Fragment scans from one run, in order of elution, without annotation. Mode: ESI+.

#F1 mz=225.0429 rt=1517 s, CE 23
• moz:55.0070 RelativeIntensity:26
• moz:83.8952 RelativeIntensity:30
• moz:88.9919 RelativeIntensity:25
• moz:104.0581 RelativeIntensity:30
• moz:119.8622 RelativeIntensity:30
• moz:146.1188 RelativeIntensity:28
• moz:225.0428 RelativeIntensity:100

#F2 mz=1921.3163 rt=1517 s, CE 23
• moz:151.7484 RelativeIntensity:25
• moz:202.0782 RelativeIntensity:100
• moz:219.7331 RelativeIntensity:25
• moz:365.0922 RelativeIntensity:26
• moz:430.8526 RelativeIntensity:25
• moz:474.9774 RelativeIntensity:24
• moz:506.4901 RelativeIntensity:23
• moz:817.5877 RelativeIntensity:26
• moz:1361.5198 RelativeIntensity:31
• moz:1847.7573 RelativeIntensity:25

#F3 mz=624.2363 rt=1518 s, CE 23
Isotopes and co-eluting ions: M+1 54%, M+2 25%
• moz:86.9133 RelativeIntensity:17
• moz:127.0413 RelativeIntensity:18
• moz:182.9372 RelativeIntensity:18
• moz:202.0781 RelativeIntensity:100

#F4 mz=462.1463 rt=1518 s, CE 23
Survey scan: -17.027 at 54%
• moz:52.6881 RelativeIntensity:15
• moz:58.7892 RelativeIntensity:15
• moz:70.4162 RelativeIntensity:15
• moz:126.8256 RelativeIntensity:20
• moz:131.3798 RelativeIntensity:16
• moz:133.4473 RelativeIntensity:16
• moz:201.7022 RelativeIntensity:17
• moz:202.0773 RelativeIntensity:100
• moz:299.4516 RelativeIntensity:17
• moz:391.2781 RelativeIntensity:20

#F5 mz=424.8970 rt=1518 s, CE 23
• moz:67.8868 RelativeIntensity:15
• moz:202.0777 RelativeIntensity:100
• moz:252.1162 RelativeIntensity:14
• moz:339.1398 RelativeIntensity:16
• moz:341.0869 RelativeIntensity:15

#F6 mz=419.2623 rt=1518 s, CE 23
• moz:76.8925 RelativeIntensity:15
• moz:95.0639 RelativeIntensity:14
• moz:179.0948 RelativeIntensity:14
• moz:202.0780 RelativeIntensity:100
• moz:228.9564 RelativeIntensity:14
• moz:228.9694 RelativeIntensity:60
• moz:257.0013 RelativeIntensity:14
• moz:262.7892 RelativeIntensity:14
• moz:264.2480 RelativeIntensity:15
• moz:329.7957 RelativeIntensity:16

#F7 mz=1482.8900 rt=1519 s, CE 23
• moz:182.0092 RelativeIntensity:25
• moz:202.0781 RelativeIntensity:100
• moz:588.2384 RelativeIntensity:26
• moz:1084.0544 RelativeIntensity:28

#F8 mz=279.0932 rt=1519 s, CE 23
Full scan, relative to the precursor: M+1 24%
• moz:96.0241 RelativeIntensity:7
• moz:145.0761 RelativeIntensity:7
• moz:202.0780 RelativeIntensity:46
• moz:203.0818 RelativeIntensity:7
• moz:223.0951 RelativeIntensity:6
• moz:228.9600 RelativeIntensity:6
• moz:279.0933 RelativeIntensity:100

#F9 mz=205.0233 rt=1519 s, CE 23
• moz:51.9124 RelativeIntensity:12
• moz:197.2232 RelativeIntensity:13
• moz:202.0780 RelativeIntensity:61
• moz:205.0235 RelativeIntensity:100

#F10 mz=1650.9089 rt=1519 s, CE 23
• moz:178.0370 RelativeIntensity:19
• moz:189.0221 RelativeIntensity:15
• moz:202.0778 RelativeIntensity:96
• moz:228.9662 RelativeIntensity:100
• moz:392.3432 RelativeIntensity:17
• moz:444.3277 RelativeIntensity:16
• moz:585.7969 RelativeIntensity:17
• moz:887.6091 RelativeIntensity:17

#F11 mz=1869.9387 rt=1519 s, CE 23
• moz:438.4756 RelativeIntensity:100
• moz:462.2623 RelativeIntensity:86
• moz:772.3484 RelativeIntensity:83
• moz:817.0448 RelativeIntensity:82
• moz:1662.8888 RelativeIntensity:87

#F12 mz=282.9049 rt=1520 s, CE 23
• moz:55.0299 RelativeIntensity:73
• moz:64.0431 RelativeIntensity:73
• moz:117.0030 RelativeIntensity:80
• moz:124.8593 RelativeIntensity:100
• moz:124.9419 RelativeIntensity:83
• moz:166.8539 RelativeIntensity:75
• moz:169.1348 RelativeIntensity:79
• moz:170.8857 RelativeIntensity:75
• moz:255.2052 RelativeIntensity:74

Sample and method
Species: Homo sapiens
Instrument: Thermo Orbitrap Exploris 240
This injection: treatment: HCMV infection (TB40/E-GFP); time: 72 hours post infection; material: cultured fibroblast cells; strain: HFF-hTERT fibroblasts; chromatography: Reversed phase; Phenomenex Kinetex C18 (100 x 2.1mm,2.6um); sample source: Primary human fibroblast cells (HFF)
Data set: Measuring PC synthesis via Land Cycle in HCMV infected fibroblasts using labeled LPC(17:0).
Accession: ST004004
